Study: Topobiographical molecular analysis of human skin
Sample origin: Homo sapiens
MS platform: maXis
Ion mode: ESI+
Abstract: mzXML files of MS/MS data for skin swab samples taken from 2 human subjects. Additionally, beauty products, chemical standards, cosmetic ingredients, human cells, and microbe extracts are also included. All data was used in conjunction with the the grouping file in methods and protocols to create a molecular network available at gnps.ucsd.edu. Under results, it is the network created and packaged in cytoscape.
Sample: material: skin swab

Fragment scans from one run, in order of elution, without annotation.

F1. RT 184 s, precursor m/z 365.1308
{"mz_values": [118.1084,131.0864,143.1069,157.9825,163.0731,166.0468,167.0654,185.1074,212.0809,231.0912,243.0930,316.0854,322.0801,324.1529,328.1023,342.0141,363.1674,365.1358], "intensity_values": [2,2,2,2,2,2,2,4,2,3,2,2,2,2,3,2,4,100]}

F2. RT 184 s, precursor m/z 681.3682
{"mz_values": [95.0499,143.1213,307.1488,308.1530,309.1655,337.1029,337.3240,338.1064,341.1533,354.1925,365.1362,365.1919,366.1364,367.1485,390.2283,395.2002,411.2484,681.3734], "intensity_values": [9,11,14,11,9,97,6,17,10,10,100,6,31,15,10,15,6,33]}

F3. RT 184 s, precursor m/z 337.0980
{"mz_values": [106.0585,119.0871,151.0728,171.1060,188.0757,189.0913,201.0974,207.1073,207.1388,210.1599,211.1005,215.0677,218.0842,227.1220,257.1374,266.1382,335.1437,335.1857], "intensity_values": [27,25,24,25,27,27,27,32,26,27,26,32,26,31,31,25,32,100]}

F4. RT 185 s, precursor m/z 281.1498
{"mz_values": [98.9718,105.0709,107.0489,123.0397,133.0657,149.0238,161.0937,183.0981,185.0505,187.1097,189.0693,191.0894,210.0877,223.1306,261.1281,265.1367,268.0913,279.1471], "intensity_values": [48,31,90,42,76,36,36,60,31,100,45,43,32,35,40,38,32,52]}

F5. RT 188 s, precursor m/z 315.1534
{"mz_values": [105.0337,105.0689,107.0489,108.0545,133.0639,134.0677,149.0587,150.0606,155.1069,177.0898,181.0526,191.1024,192.1160,221.0773,237.0919,259.1753,277.1838,279.1450], "intensity_values": [19,10,62,10,38,6,100,7,8,6,8,7,6,7,7,5,8,8]}

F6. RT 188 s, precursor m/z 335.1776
{"mz_values": [111.0481,149.0580,150.0617,157.1040,160.1161,171.1138,181.0483,192.0973,205.1178,208.0955,209.1221,225.0473,283.1514,292.1565,293.1735,299.1575,333.1666,335.1804], "intensity_values": [13,31,30,10,11,10,11,13,11,11,10,10,20,11,11,10,17,100]}

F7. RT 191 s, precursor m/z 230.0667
{"mz_values": [105.0332,106.0350,125.1014,134.1036,148.9445,149.0591,150.0620,151.0618,160.9920,163.0292,179.0000,186.9525,193.1193,197.0116,198.8453,211.0952,212.1003,230.0687], "intensity_values": [36,7,2,3,2,100,18,3,3,3,2,2,2,3,2,51,14,34]}

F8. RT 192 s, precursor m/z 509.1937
{"mz_values": [110.0347,138.0289,153.0539,155.0687,171.0657,181.0489,182.0536,183.0529,199.0596,230.0715,275.0893,293.0766,296.0487,325.0905,326.0958,343.1007,344.1064,507.1854], "intensity_values": [3,3,9,4,3,100,9,3,14,2,3,3,3,8,3,29,7,3]}

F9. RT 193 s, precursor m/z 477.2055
{"mz_values": [151.0378,195.0811,199.0760,211.0744,233.0772,237.0930,251.1064,265.1418,267.1181,267.1565,268.1606,279.1369,280.1361,283.0249,297.1477,298.1492,315.1544,373.0933], "intensity_values": [9,11,19,29,15,15,17,12,9,29,14,88,15,11,100,29,12,9]}

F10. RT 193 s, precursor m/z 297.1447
{"mz_values": [105.0340,107.0511,133.0639,152.0616,167.0680,173.0960,177.0951,211.0733,223.0719,224.0746,237.0861,239.2376,251.1085,257.2454,261.1268,279.1357,280.1388,297.1489], "intensity_values": [16,19,29,17,16,17,16,31,19,18,20,17,30,44,21,100,31,97]}

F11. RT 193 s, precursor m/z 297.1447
{"mz_values": [107.0482,133.0632,165.0693,181.0646,189.0674,194.0715,199.0744,202.0775,211.0748,223.0736,237.0901,251.1045,257.2484,261.1271,261.1786,279.1359,280.1416,297.1480], "intensity_values": [16,21,22,16,21,14,20,15,20,24,37,15,22,14,15,75,17,100]}

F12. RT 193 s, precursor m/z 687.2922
{"mz_values": [105.0322,149.0593,150.0609,167.0326,199.0751,211.0958,212.0988,223.0760,225.0907,230.0708,237.0868,250.0963,251.1046,279.1360,297.1464,298.1511,315.1573,394.2484], "intensity_values": [28,57,11,14,15,53,13,20,11,21,28,14,11,56,100,22,47,10]}

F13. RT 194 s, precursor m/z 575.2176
{"mz_values": [129.1022,135.0446,157.0916,194.0858,211.0774,233.0802,291.1652,337.1097,363.1293,365.1352,365.1853,366.1371,367.1439,367.2039,403.2125,496.6826,542.1550,571.7064], "intensity_values": [4,3,3,3,5,17,3,3,5,100,5,15,6,4,3,3,4,3]}

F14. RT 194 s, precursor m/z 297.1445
{"mz_values": [107.0482,115.0533,133.0645,177.0911,199.0725,211.0736,212.0792,223.0757,237.0902,238.0939,251.1048,257.2466,261.1235,267.0887,279.1359,279.1897,280.1396,297.1477], "intensity_values": [9,10,32,9,10,30,9,16,42,14,12,17,11,10,100,10,19,84]}

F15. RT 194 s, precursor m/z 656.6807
{"mz_values": [181.0491,187.1062,217.0775,225.1308,343.0975,343.2003,345.1187,355.2001,360.1996,361.1171,458.2242,481.7391,482.2515,523.6005,587.8145,588.8127,641.3260,656.6881], "intensity_values": [14,9,10,10,13,11,10,10,9,10,9,9,10,9,10,14,11,100]}

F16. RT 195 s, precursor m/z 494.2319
{"mz_values": [132.1026,151.0392,153.0538,154.0612,169.0490,184.0755,185.0806,223.0754,257.1405,275.0923,279.1349,293.1005,295.0836,297.1460,313.0898,314.0903,315.1595,337.1026], "intensity_values": [17,100,19,9,29,19,43,11,13,11,34,10,18,38,44,10,12,9]}

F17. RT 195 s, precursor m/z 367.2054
{"mz_values": [105.0352,159.0738,163.0781,175.0686,183.1004,195.0946,197.1194,243.0941,246.1314,251.1213,267.0731,293.1360,296.1084,309.1656,349.2066,365.1347,365.1950,367.2058], "intensity_values": [2,2,2,2,4,3,2,3,2,7,3,3,2,4,3,100,14,44]}

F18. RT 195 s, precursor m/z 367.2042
{"mz_values": [131.0863,157.0830,189.1268,195.0991,203.1427,243.0988,249.1462,251.1256,267.1573,291.1516,293.1376,309.1684,331.1903,347.1846,365.1349,365.1916,365.2310,367.2081], "intensity_values": [2,2,4,4,2,4,3,7,3,2,2,3,3,3,100,17,4,53]}

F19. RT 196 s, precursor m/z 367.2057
{"mz_values": [109.0646,163.1212,183.0968,185.1127,195.0979,196.1026,223.1552,251.1256,291.1529,293.1368,299.0818,309.1660,310.1696,319.1217,329.1998,365.1353,365.1919,367.2081], "intensity_values": [3,2,3,3,2,3,2,19,5,4,2,12,5,3,3,100,18,50]}

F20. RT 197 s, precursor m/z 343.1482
{"mz_values": [105.0322,106.0343,137.0627,163.0745,164.0775,181.0528,183.1004,200.1679,260.0529,263.0947,275.2062,287.1622,290.1753,305.2041,307.1895,309.1079,311.2304,341.2663], "intensity_values": [41,5,5,100,11,5,6,5,4,4,6,6,7,5,6,5,8,7]}

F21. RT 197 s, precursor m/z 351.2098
{"mz_values": [97.0489,109.0626,123.0397,139.0711,188.1464,198.0695,209.0631,210.1108,235.1080,260.1427,271.1067,287.1083,293.1302,295.1511,319.1075,333.2101,349.1966,351.2129], "intensity_values": [6,5,5,9,6,5,5,5,5,5,5,5,7,5,6,9,15,100]}

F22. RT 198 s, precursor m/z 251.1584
{"mz_values": [103.0516,121.0671,124.0518,134.1036,141.1254,159.0867,160.0496,175.1106,182.0579,187.0844,189.1267,199.0416,213.0489,219.1041,233.1175,235.1717,249.1442,251.1608], "intensity_values": [4,5,5,5,5,5,7,5,5,5,5,5,5,6,5,5,29,100]}

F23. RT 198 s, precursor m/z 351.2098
{"mz_values": [86.0456,139.1391,142.9736,143.1092,168.0355,195.0959,199.0696,202.0755,209.0602,235.0939,247.1304,284.1180,293.1328,315.1669,329.0967,349.1655,349.1960,351.2122], "intensity_values": [5,5,5,7,5,7,5,5,6,10,5,5,7,5,5,16,21,100]}

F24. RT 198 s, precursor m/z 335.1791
{"mz_values": [106.0359,149.0593,150.0613,155.1044,175.1054,204.1025,208.0696,214.1152,229.0525,234.1201,253.1438,260.0882,261.0927,262.1089,299.1893,333.1284,333.1723,335.1830], "intensity_values": [11,21,7,10,8,8,7,8,7,9,8,8,7,8,11,8,17,100]}

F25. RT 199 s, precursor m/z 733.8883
{"mz_values": [159.0744,185.0965,193.1231,365.1902,367.1972,421.1884,447.2457,447.7388,458.2267,461.2414,480.2255,504.2808,596.3080,672.7529,674.6261,713.2632,732.2592,733.8972], "intensity_values": [11,9,8,10,10,10,9,11,11,12,10,9,13,9,9,10,10,100]}

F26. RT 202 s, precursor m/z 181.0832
{"mz_values": [97.9893,105.0332,106.0390,110.0385,114.1280,123.0434,123.0816,127.0749,131.0021,133.0627,137.0598,147.0435,149.0975,163.0740,163.1322,165.1258,168.0510,181.0864], "intensity_values": [7,100,7,7,8,25,12,9,12,8,8,9,8,19,8,8,9,8]}

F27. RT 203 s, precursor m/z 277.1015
{"mz_values": [123.0429,149.0246,153.0930,158.1024,165.1232,173.0960,173.1311,181.0492,185.0505,199.1454,207.1359,233.0840,243.0562,258.1329,260.1233,275.1275,275.1964,277.1032], "intensity_values": [7,11,7,6,6,7,9,7,6,13,7,6,7,7,7,10,9,100]}

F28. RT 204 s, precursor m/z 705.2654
{"mz_values": [105.0705,119.0870,121.0636,137.0598,139.0359,163.0769,181.0491,182.0529,199.0599,219.0998,327.1596,343.1009,344.1052,345.1596,365.1339,365.1932,366.1348,367.2190], "intensity_values": [8,9,7,17,8,13,100,11,8,9,12,52,10,7,57,11,8,8]}

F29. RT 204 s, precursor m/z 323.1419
{"mz_values": [109.0667,127.1084,131.0817,143.1044,149.1022,201.1113,205.0864,209.0803,209.1530,213.0547,235.1342,257.1595,303.1478,303.2899,304.1643,321.1229,321.1681,323.1458], "intensity_values": [4,5,5,5,6,5,7,9,5,5,5,6,5,7,5,6,9,100]}

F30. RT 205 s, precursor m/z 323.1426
{"mz_values": [120.0871,123.0826,125.0924,132.0897,135.0811,181.0893,183.1002,201.1270,202.1021,225.1357,225.1565,247.1386,271.1655,271.2020,285.2720,291.1005,321.1627,323.1450], "intensity_values": [9,8,9,9,9,9,12,10,8,9,17,10,12,8,8,8,36,100]}

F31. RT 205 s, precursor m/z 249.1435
{"mz_values": [107.0476,109.0252,125.0591,133.0666,149.0610,151.0629,155.1068,164.1130,168.0690,175.1080,178.0828,179.0685,188.0428,192.0580,200.0948,204.1593,206.1012,249.1460], "intensity_values": [8,8,9,8,8,8,8,8,9,8,10,9,10,11,8,9,8,100]}

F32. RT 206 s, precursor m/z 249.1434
{"mz_values": [92.0501,106.0748,117.0714,119.0826,121.1001,160.0532,173.0149,176.0933,177.0417,178.9994,183.2133,187.1388,207.0471,207.1730,227.0949,233.1507,247.0910,249.1444], "intensity_values": [8,8,8,7,8,8,9,8,7,11,8,7,8,9,9,12,8,100]}

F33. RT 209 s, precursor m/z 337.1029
{"mz_values": [105.0714,107.0476,119.0869,120.0827,141.0687,151.0971,203.1351,210.9935,228.0756,229.0748,243.0840,244.1111,288.1107,321.1742,326.1655,335.1815,335.2256,337.1040], "intensity_values": [3,3,3,3,3,3,3,3,4,4,3,3,3,3,3,22,4,100]}

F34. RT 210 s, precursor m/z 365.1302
{"mz_values": [125.1147,131.0931,137.0970,155.1044,161.0735,183.1030,193.1147,195.0966,201.0972,231.1739,243.0995,265.0882,291.1616,310.2135,349.1940,363.1771,363.2099,365.1348], "intensity_values": [2,2,2,3,2,2,3,7,2,2,3,3,2,3,4,6,4,100]}

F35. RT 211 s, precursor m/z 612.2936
{"mz_values": [107.0486,115.0398,133.0481,189.1243,259.0769,277.0877,283.1674,284.1715,295.1017,301.1789,307.1662,308.1664,343.1928,349.1805,350.1861,361.1731,380.2004,463.2279], "intensity_values": [71,21,29,15,16,18,100,30,28,17,67,18,17,27,25,14,13,15]}

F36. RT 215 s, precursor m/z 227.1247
{"mz_values": [95.0850,119.0848,121.1000,127.0738,133.1036,135.1168,145.1005,149.0583,151.1111,153.0930,163.1119,164.1141,181.1229,182.0929,191.1398,209.1177,209.1540,227.1273], "intensity_values": [18,10,9,8,16,18,9,38,8,9,37,9,24,10,13,28,9,100]}

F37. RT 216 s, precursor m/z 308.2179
{"mz_values": [105.0692,109.1021,122.0623,123.0665,123.1236,125.0970,136.0765,147.0388,149.0975,189.1296,190.1179,192.1419,207.1045,215.0707,245.1094,290.2107,291.1549,308.2213], "intensity_values": [8,5,12,8,5,7,8,5,5,5,6,12,7,5,7,8,6,100]}

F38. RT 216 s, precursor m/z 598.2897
{"mz_values": [98.9836,107.0855,124.9998,133.0667,184.0728,185.0834,193.1191,238.1346,371.9726,397.2068,436.2641,441.8588,458.2737,478.3085,566.1157,595.3412,596.3531,598.2967], "intensity_values": [24,9,26,15,71,10,11,14,11,9,9,9,9,9,10,25,9,100]}

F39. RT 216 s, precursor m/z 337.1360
{"mz_values": [105.0699,111.0817,139.0384,146.1025,149.0593,181.0856,193.1260,195.0943,199.0530,201.0551,215.1465,239.1333,249.1443,261.2183,265.1449,315.1107,321.3705,335.1802], "intensity_values": [21,21,19,19,20,24,21,28,20,24,19,20,19,19,30,19,19,100]}

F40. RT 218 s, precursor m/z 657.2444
{"mz_values": [107.0484,153.0536,157.1019,171.0653,172.0956,177.0898,181.0486,182.0530,197.1189,199.0592,297.1420,321.1467,339.1604,343.1030,344.0998,415.1385,623.3472,644.9622], "intensity_values": [11,18,14,14,10,12,100,26,10,21,13,11,17,39,21,9,10,10]}

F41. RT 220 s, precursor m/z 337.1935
{"mz_values": [123.0816,145.0805,157.1015,167.1065,183.1084,203.1084,209.0890,214.0891,219.1365,223.0861,250.1179,251.0873,273.0650,275.0826,281.1700,335.1798,335.2232,337.1963], "intensity_values": [14,13,19,13,14,13,13,13,14,16,13,13,13,13,14,54,19,100]}

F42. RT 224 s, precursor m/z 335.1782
{"mz_values": [103.0559,105.0224,105.0341,111.0817,125.0979,149.0598,150.0634,171.1008,181.1019,223.0920,225.0980,235.1678,279.1379,318.2381,333.1342,333.1717,333.2051,335.1815], "intensity_values": [7,8,11,9,7,24,22,8,8,8,7,14,11,8,11,16,8,100]}

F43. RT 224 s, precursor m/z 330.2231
{"mz_values": [105.0333,149.0591,150.0619,165.0644,209.1177,223.0801,227.0679,277.1815,278.1777,279.1353,279.1895,295.1878,296.1913,297.1423,299.0966,303.1163,304.1263,315.1846], "intensity_values": [29,100,9,9,25,6,6,7,7,11,9,66,12,6,10,6,6,6]}

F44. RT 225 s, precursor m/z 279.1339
{"mz_values": [152.0609,165.0707,179.0419,181.0651,189.0711,190.0765,191.0812,199.0770,202.0759,211.0716,218.0772,223.0728,225.0906,237.0895,238.0923,250.0936,261.1232,279.1359], "intensity_values": [14,11,12,14,17,16,12,14,19,25,13,20,28,38,18,13,24,100]}

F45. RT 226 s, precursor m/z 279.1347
{"mz_values": [152.0611,154.0747,161.1290,165.0679,177.0918,181.0667,195.0797,197.0586,199.0748,203.0847,211.0757,215.0835,219.0800,223.0732,237.0893,251.1044,261.1273,279.1364], "intensity_values": [11,9,9,15,9,15,10,15,20,17,22,17,14,11,33,16,27,100]}

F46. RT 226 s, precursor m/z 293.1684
{"mz_values": [91.0514,125.0905,131.0476,142.0788,147.1062,155.1075,165.1257,191.1073,198.1320,209.1143,211.0769,211.1639,220.1766,253.1178,274.1830,275.2028,291.1551,293.1716], "intensity_values": [5,5,9,5,5,10,7,6,5,24,5,13,6,7,6,7,12,100]}

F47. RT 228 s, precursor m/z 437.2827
{"mz_values": [106.0749,131.0522,141.1160,143.1140,183.0941,217.1955,245.1871,247.1179,251.1283,256.0959,377.2287,385.2056,405.2389,421.2141,435.1963,435.2344,435.2724,437.2849], "intensity_values": [8,8,8,7,7,7,7,7,7,8,9,7,8,7,7,30,32,100]}

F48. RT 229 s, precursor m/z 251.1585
{"mz_values": [95.0867,109.9489,119.0849,133.1011,147.0749,151.1109,152.1180,153.0463,165.0926,191.1005,205.0695,225.0413,229.1188,233.0689,233.1478,249.1240,249.1475,251.1602], "intensity_values": [8,4,4,12,4,4,4,4,4,4,4,5,4,4,13,4,11,100]}

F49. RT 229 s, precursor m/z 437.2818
{"mz_values": [109.0294,123.0443,131.0852,135.0747,166.0878,171.1216,184.0539,195.1058,197.1138,263.1013,267.0698,281.1934,306.0328,313.1761,381.2203,435.2356,435.2694,437.2864], "intensity_values": [7,7,7,9,9,7,8,7,8,9,8,7,10,7,8,52,19,100]}

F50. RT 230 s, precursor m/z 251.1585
{"mz_values": [128.1147,129.0954,132.0830,137.0575,142.1310,171.1190,173.1326,175.1160,179.1059,199.0781,203.0615,205.1634,220.0882,232.1017,233.1470,240.0867,249.1454,251.1600], "intensity_values": [6,6,5,5,5,5,6,6,5,6,5,5,6,5,6,6,20,100]}

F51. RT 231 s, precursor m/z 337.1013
{"mz_values": [105.0709,135.0446,152.0224,183.1165,202.1038,207.1330,239.1204,259.0889,267.0308,277.1776,279.2000,285.7087,318.1672,320.0744,329.0861,335.1826,335.2187,337.1030], "intensity_values": [4,4,4,4,5,4,4,4,4,11,4,4,4,4,5,30,34,100]}

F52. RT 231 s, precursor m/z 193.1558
{"mz_values": [105.0326,105.0718,107.0846,112.0834,123.0443,131.0476,131.0856,133.0994,134.1036,135.1160,137.0956,150.0701,175.1107,175.1457,176.1171,176.1514,177.0902,191.1425], "intensity_values": [100,8,9,5,18,5,8,15,7,23,9,6,8,19,6,8,7,7]}

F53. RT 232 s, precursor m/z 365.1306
{"mz_values": [105.0311,109.0630,113.0749,123.0353,167.0705,193.1246,211.1322,228.0036,233.0658,257.1532,258.0659,267.1621,280.0610,280.1375,319.1396,326.1101,363.2044,365.1355], "intensity_values": [4,2,2,2,2,2,2,2,2,2,2,2,2,2,2,2,8,100]}

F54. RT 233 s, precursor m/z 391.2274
{"mz_values": [125.0963,143.1045,171.1018,189.1105,199.1315,203.1223,213.1096,217.1432,227.1308,231.1244,245.1395,355.2106,356.2127,357.2158,359.2370,373.2192,374.2245,389.1910], "intensity_values": [13,6,8,6,5,5,6,10,11,21,32,14,15,6,7,100,18,9]}

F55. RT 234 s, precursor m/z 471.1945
{"mz_values": [107.0469,111.1278,115.0538,137.0611,195.0846,209.0806,233.0774,235.0759,261.1081,279.1534,309.1482,310.1505,311.1562,433.2501,435.2648,437.2084,469.1877,469.2341], "intensity_values": [7,6,7,7,5,6,10,10,22,5,100,18,7,5,5,6,5,6]}

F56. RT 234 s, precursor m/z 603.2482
{"mz_values": [123.0573,166.0954,215.1813,221.1177,244.1329,259.1496,261.1091,300.1762,365.1349,366.1396,367.1380,367.1719,373.1466,387.1429,391.9659,413.2060,502.7935,586.3380], "intensity_values": [6,6,5,6,6,6,21,6,100,16,6,8,5,10,5,8,7,5]}

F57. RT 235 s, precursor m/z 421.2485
{"mz_values": [110.0927,119.0870,131.0886,145.0206,154.0635,221.0714,229.1438,245.0906,261.1125,269.1734,270.1765,277.2201,351.2536,369.2656,385.2141,403.2681,419.2417,421.2533], "intensity_values": [11,10,11,11,11,14,32,19,15,23,16,13,23,18,12,13,86,100]}

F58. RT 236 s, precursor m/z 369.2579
{"mz_values": [111.0795,123.1213,127.0770,149.0950,204.0940,205.1604,217.1602,229.1407,231.1362,256.1085,277.2113,280.1307,293.1700,335.1826,351.1768,351.2433,367.1404,367.2063], "intensity_values": [9,9,8,8,8,8,8,14,10,10,16,9,10,8,10,14,20,100]}

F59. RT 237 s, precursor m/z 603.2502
{"mz_values": [223.1354,232.1409,261.1075,262.1124,301.1863,307.1640,337.1104,363.2144,365.1346,365.1877,366.1380,367.1298,367.1717,407.8484,471.7909,518.4948,532.9495,600.0579], "intensity_values": [3,3,27,5,3,3,3,4,100,5,18,4,3,3,3,3,3,3]}

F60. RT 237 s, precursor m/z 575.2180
{"mz_values": [111.0460,125.0569,177.0549,203.1068,244.0707,261.1108,262.1134,265.1562,334.1691,335.1776,337.1042,338.1090,366.1392,372.8893,385.1301,436.1682,452.6683,540.3831], "intensity_values": [5,5,5,6,5,38,10,5,6,6,100,32,5,5,5,5,5,5]}
